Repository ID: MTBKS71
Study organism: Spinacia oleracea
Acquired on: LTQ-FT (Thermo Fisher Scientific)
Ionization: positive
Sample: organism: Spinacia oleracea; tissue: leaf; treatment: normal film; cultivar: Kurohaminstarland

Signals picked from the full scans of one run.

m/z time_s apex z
460.711 2076 9.9e3 -
691.057 2078 1.8e4 -
614.273 2078 1.7e4 -
552.847 2078 1.5e4 -
842.419 2078 1.2e4 1
394.891 2078 1.1e4 -
425.270 2078 1.1e4 -
921.396 2078 1.0e4 -
460.705 2078 9.2e3 -
368.568 2078 7.6e3 -
839.430 2080 1.5e4 1
921.412 2084 1.1e4 -
304.640 2084 8.1e3 -
691.070 2086 1.7e4 -
614.279 2086 1.7e4 -
552.853 2086 1.5e4 -
789.789 2086 1.4e4 -
394.901 2086 1.2e4 -
425.275 2086 1.1e4 -
502.595 2086 1.0e4 -
460.717 2086 1.0e4 -
368.573 2086 8.1e3 -
711.157 2087 1.5e4 1
381.036 2087 1.3e4 -
552.858 2089 1.4e4 -
1105.697 2089 1.0e4 -
394.905 2089 9.7e3 -
1105.678 2091 1.0e4 -
614.296 2093 1.2e4 -
789.802 2093 1.1e4 -
308.001 2095 1.6e4 -
309.998 2095 1.2e4 -
1237.690 2098 1.3e4 3
691.043 2100 1.6e4 -
614.264 2100 1.2e4 -
551.854 2100 1.1e4 -
394.890 2100 8.8e3 -
502.582 2100 8.7e3 -
382.030 2102 9.9e3 -
304.640 2102 8.0e3 -
614.292 2104 1.2e4 -
681.146 2104 1.1e4 1
552.865 2104 9.2e3 -
1382.068 2109 1.0e4 -
425.263 2111 9.3e3 -
691.029 2113 1.6e4 -
614.250 2113 1.5e4 -
789.743 2113 1.4e4 -
552.828 2113 1.3e4 -
394.878 2113 1.0e4 -
502.572 2113 9.9e3 -
470.358 2113 8.1e3 -
541.282 2115 2.6e4 -
551.854 2115 1.1e4 -
425.281 2115 8.8e3 -
691.086 2116 1.1e4 -
614.300 2116 1.1e4 -
309.998 2116 1.1e4 -
921.436 2116 7.6e3 -
502.581 2118 9.6e3 -
614.268 2120 1.6e4 -
921.386 2120 1.0e4 -
304.640 2120 7.7e3 2
236.184 2122 2.2e4 -
308.001 2122 1.2e4 -
541.615 2122 9.4e3 -
789.757 2124 1.3e4 -
552.835 2124 1.3e4 -
394.884 2124 9.4e3 -
460.695 2124 8.4e3 -
1125.688 2126 1.6e4 -
691.053 2127 1.7e4 -
552.845 2127 1.4e4 -
502.589 2127 1.0e4 -
614.275 2129 1.7e4 -
789.782 2129 1.4e4 -
460.708 2129 9.6e3 -
350.117 2131 2.6e4 -
502.600 2131 1.2e4 -
309.998 2131 1.1e4 -
425.275 2131 1.0e4 -
617.421 2131 9.2e3 -
368.573 2131 8.6e3 -
304.640 2131 7.6e3 -
614.284 2133 1.7e4 -
381.036 2133 1.1e4 -
394.903 2135 1.0e4 -
425.279 2135 8.9e3 -
378.030 2135 8.7e3 -
691.055 2137 1.0e4 -
189.017 2137 8.1e3 -
691.074 2139 1.6e4 -
789.795 2139 1.3e4 -
552.860 2139 1.3e4 -
541.617 2139 1.1e4 -
921.425 2139 9.2e3 -
460.724 2139 8.9e3 -
552.851 2142 1.3e4 -
541.282 2144 2.6e4 -
691.084 2146 1.6e4 -
614.296 2146 1.5e4 -
789.806 2146 1.3e4 -
502.609 2146 9.1e3 -
1382.123 2148 9.2e3 -
308.001 2150 1.6e4 1
552.877 2150 1.1e4 -
614.310 2150 8.9e3 -
502.616 2150 8.4e3 -
425.292 2150 8.1e3 -
460.732 2150 7.6e3 -
914.514 2151 2.9e4 1
897.487 2151 2.5e4 1
765.444 2151 1.3e4 -
789.819 2151 1.0e4 -
439.358 2153 2.5e4 1
551.353 2155 1.6e4 -
691.095 2155 1.4e4 -
1105.696 2159 1.1e4 -
818.413 2159 7.5e3 -
615.405 2161 9.0e3 -
691.049 2162 1.5e4 -
1461.433 2162 1.4e4 1
394.891 2162 1.2e4 -
460.703 2162 9.6e3 -
249.206 2162 9.3e3 -
1092.266 2162 7.8e3 -
1461.767 2165 9.6e3 3
308.001 2167 1.5e4 -
502.601 2167 1.2e4 -
921.419 2167 1.1e4 -
309.998 2167 1.1e4 -
1294.417 2167 8.3e3 -
236.184 2169 2.5e4 -
460.712 2169 8.7e3 -
691.057 2172 1.7e4 -
502.587 2172 1.1e4 -
1215.116 2172 9.5e3 -
460.706 2172 9.4e3 -
809.368 2174 1.4e4 -
789.777 2174 1.3e4 -
394.896 2174 1.1e4 -
425.267 2174 1.0e4 -
368.567 2174 8.3e3 -
614.278 2176 2.6e4 -
552.856 2176 2.2e4 -
699.358 2176 2.1e4 1
715.332 2176 2.1e4 -
1335.738 2176 1.9e4 -
394.901 2176 1.7e4 -
425.276 2176 1.6e4 -
921.409 2176 1.6e4 -
460.716 2176 1.5e4 -
1382.097 2176 1.5e4 -
309.998 2176 1.5e4 -
338.693 2176 1.3e4 -
612.210 2176 1.2e4 1
368.576 2176 1.0e4 -
747.429 2176 1.0e4 -
677.398 2176 8.3e3 -
761.445 2176 7.6e3 -
733.382 2176 7.6e3 -
691.067 2178 2.9e4 -
1485.769 2178 2.6e4 1
225.796 2178 2.3e4 -
789.788 2178 2.1e4 -
1148.602 2178 2.0e4 2
502.598 2178 1.7e4 -
610.213 2178 1.2e4 -
1026.488 2178 1.0e4 1
839.430 2178 8.6e3 -
378.030 2178 8.2e3 -
1133.746 2180 1.1e4 -
614.262 2180 1.0e4 -
552.838 2180 9.1e3 -
404.697 2180 7.6e3 2
840.404 2185 1.4e4 1
691.086 2185 1.3e4 -
552.868 2185 1.2e4 -
249.206 2185 1.1e4 -
921.439 2185 8.3e3 -
308.001 2187 1.4e4 -
266.233 2187 1.3e4 -
925.023 2189 1.1e4 -
1237.691 2189 9.8e3 3
382.030 2189 8.9e3 -
614.310 2193 1.6e4 -
789.823 2193 1.1e4 -
387.181 2197 3.0e4 1
404.207 2197 2.1e4 -
691.078 2197 1.7e4 -
614.294 2197 1.6e4 -
766.207 2197 1.4e4 1
790.383 2197 1.4e4 1
995.457 2197 1.3e4 1
691.051 2201 1.3e4 -
789.770 2201 1.0e4 -
236.184 2203 2.3e4 -
614.309 2203 1.8e4 -
691.096 2203 1.8e4 -
552.879 2203 1.5e4 -
781.439 2204 1.4e4 1
309.998 2204 1.4e4 -
308.001 2204 1.4e4 -
760.514 2204 1.1e4 -
541.616 2206 8.5e3 -
551.855 2208 1.1e4 -
541.617 2210 7.9e3 -
1095.567 2212 2.3e4 -
325.237 2212 8.3e3 -
368.580 2214 1.1e4 -
614.286 2216 2.5e4 -
691.064 2216 2.4e4 -
789.783 2216 2.0e4 -
552.855 2216 2.0e4 -
1163.660 2216 1.9e4 1
1105.687 2216 1.7e4 -
502.597 2216 1.5e4 -
963.298 2216 1.4e4 -
425.275 2216 1.4e4 -
460.711 2216 1.3e4 -
761.444 2216 1.1e4 -
614.303 2217 3.1e4 -
394.911 2217 1.7e4 -
338.693 2217 1.6e4 -
308.001 2217 1.3e4 -
253.090 2217 1.3e4 -
747.430 2217 1.2e4 -
368.588 2217 1.2e4 -
696.349 2217 9.2e3 -
347.200 2217 8.7e3 -
677.398 2217 8.7e3 -
225.796 2219 2.8e4 3
789.799 2219 2.8e4 -
789.814 2219 2.7e4 -
1105.706 2219 2.6e4 -
1382.113 2219 2.5e4 -
552.873 2219 2.5e4 -
921.426 2219 2.5e4 -
699.358 2219 2.5e4 1
394.909 2219 2.2e4 -
1148.604 2219 2.2e4 2
394.905 2219 2.1e4 -
715.331 2219 1.9e4 1
502.613 2219 1.9e4 -
425.290 2219 1.8e4 -
766.403 2219 1.7e4 -
253.080 2219 1.7e4 -
460.728 2219 1.6e4 -
1054.407 2219 1.5e4 -
614.276 2219 1.5e4 -
368.583 2219 1.4e4 -
368.579 2219 1.4e4 -
497.311 2219 1.3e4 -
368.573 2219 1.2e4 -
839.430 2219 1.1e4 -
345.544 2219 1.0e4 -
539.602 2219 7.7e3 -
325.222 2219 7.6e3 -
394.916 2221 2.3e4 -
460.735 2221 2.2e4 -
502.605 2221 2.2e4 -
921.452 2221 2.2e4 -
502.621 2221 2.1e4 -
425.295 2221 2.0e4 -
1105.733 2221 1.8e4 -
425.284 2221 1.6e4 -
1052.408 2221 1.3e4 -
345.553 2221 1.1e4 -
1026.486 2221 1.0e4 -
327.692 2221 9.6e3 -
325.226 2221 8.8e3 -
552.865 2223 2.9e4 -
861.361 2223 2.8e4 1
394.905 2223 1.8e4 -
460.723 2223 1.8e4 -
126.544 2223 1.5e4 -
394.899 2223 1.3e4 -
963.544 2223 1.2e4 -
552.888 2224 1.2e4 -
425.304 2224 1.0e4 -
551.854 2224 8.8e3 -
255.090 2226 9.0e3 -
394.921 2229 1.2e4 -
460.738 2229 1.2e4 -
964.047 2229 8.3e3 -
350.117 2231 2.9e4 1
236.184 2231 2.4e4 -
309.998 2231 1.7e4 -
308.001 2232 1.6e4 -
963.548 2232 1.5e4 -
963.798 2234 1.2e4 -
552.851 2236 1.5e4 -
502.593 2236 1.0e4 -
1105.674 2236 9.7e3 -
963.046 2237 1.7e4 -
378.030 2237 8.0e3 1
541.615 2237 7.7e3 -
963.296 2239 2.2e4 -
552.873 2239 1.4e4 -
921.439 2239 1.0e4 -
691.076 2243 1.4e4 -
394.904 2243 9.7e3 -
1053.561 2245 8.5e3 2
691.112 2246 1.1e4 -
614.324 2246 1.0e4 -
1095.568 2246 9.2e3 1
552.892 2246 8.4e3 -
552.854 2248 1.4e4 -
470.358 2248 9.9e3 -
691.085 2252 1.6e4 -
614.300 2252 1.6e4 -
789.811 2252 1.4e4 -
1382.133 2252 9.8e3 -
460.729 2252 9.6e3 -
469.354 2254 2.7e4 -
541.282 2254 2.6e4 -
188.019 2254 8.2e3 -
614.268 2256 8.1e3 -
364.321 2257 2.0e4 -
552.861 2257 1.6e4 -
781.403 2257 8.8e3 -
426.262 2257 7.9e3 -
615.405 2259 2.3e4 1
541.283 2261 3.0e4 -
789.791 2263 1.4e4 -
552.855 2263 1.1e4 -
350.117 2265 2.7e4 1
824.408 2266 2.0e4 1
551.353 2270 1.6e4 2
309.998 2278 1.5e4 -
308.001 2278 1.5e4 -
691.044 2279 1.8e4 -
614.265 2279 1.6e4 -
1105.647 2279 1.1e4 -
394.886 2279 1.1e4 -
1141.661 2279 9.4e3 -
236.184 2281 2.3e4 1
951.549 2281 2.3e4 1
425.277 2281 9.9e3 -
158.762 2281 8.9e3 -
614.285 2282 1.6e4 -
552.857 2282 1.4e4 -
1218.759 2282 1.1e4 1
1105.695 2282 9.6e3 -
394.904 2282 9.5e3 -
460.719 2282 9.4e3 -
368.577 2282 7.6e3 -
614.310 2286 1.3e4 -
552.878 2286 1.1e4 -
382.030 2286 8.4e3 -
812.420 2291 1.0e4 -
502.590 2291 8.9e3 -
1086.088 2291 8.6e3 -
1430.782 2291 8.0e3 3
1073.591 2293 2.5e4 1
614.273 2293 1.7e4 -
789.772 2293 1.4e4 -
552.847 2293 1.3e4 -
1085.837 2293 1.2e4 -
1073.339 2293 1.1e4 -
394.895 2293 1.1e4 -
460.709 2293 1.1e4 -
1105.668 2293 9.9e3 -
425.270 2293 9.2e3 -
541.616 2293 8.9e3 -
236.184 2296 2.3e4 -
394.899 2296 1.1e4 -
1073.841 2298 2.9e4 2
691.068 2298 1.8e4 -
378.030 2298 8.0e3 -
1074.092 2300 2.5e4 -
1432.122 2300 1.1e4 -
1074.843 2300 8.5e3 -
236.184 2302 2.2e4 -
691.085 2302 1.3e4 -
614.296 2302 1.2e4 -
359.077 2302 1.1e4 -
1432.456 2302 7.7e3 -
696.418 2304 2.4e4 1
661.381 2304 1.3e4 -
350.117 2307 2.2e4 -
308.001 2307 1.6e4 -
309.998 2313 1.7e4 -
541.616 2313 8.3e3 -
1105.668 2318 1.0e4 -
502.587 2318 1.0e4 -
394.889 2318 8.7e3 -
789.760 2320 1.4e4 -
460.701 2320 9.1e3 -
308.001 2322 1.5e4 -
552.831 2323 1.1e4 -
378.030 2323 7.7e3 -
812.420 2327 1.0e4 -
691.064 2329 1.4e4 -
394.899 2329 9.0e3 -
425.279 2329 8.5e3 -
1382.078 2329 8.3e3 -
541.282 2330 2.7e4 -
452.278 2334 1.0e4 -
236.184 2336 2.4e4 -
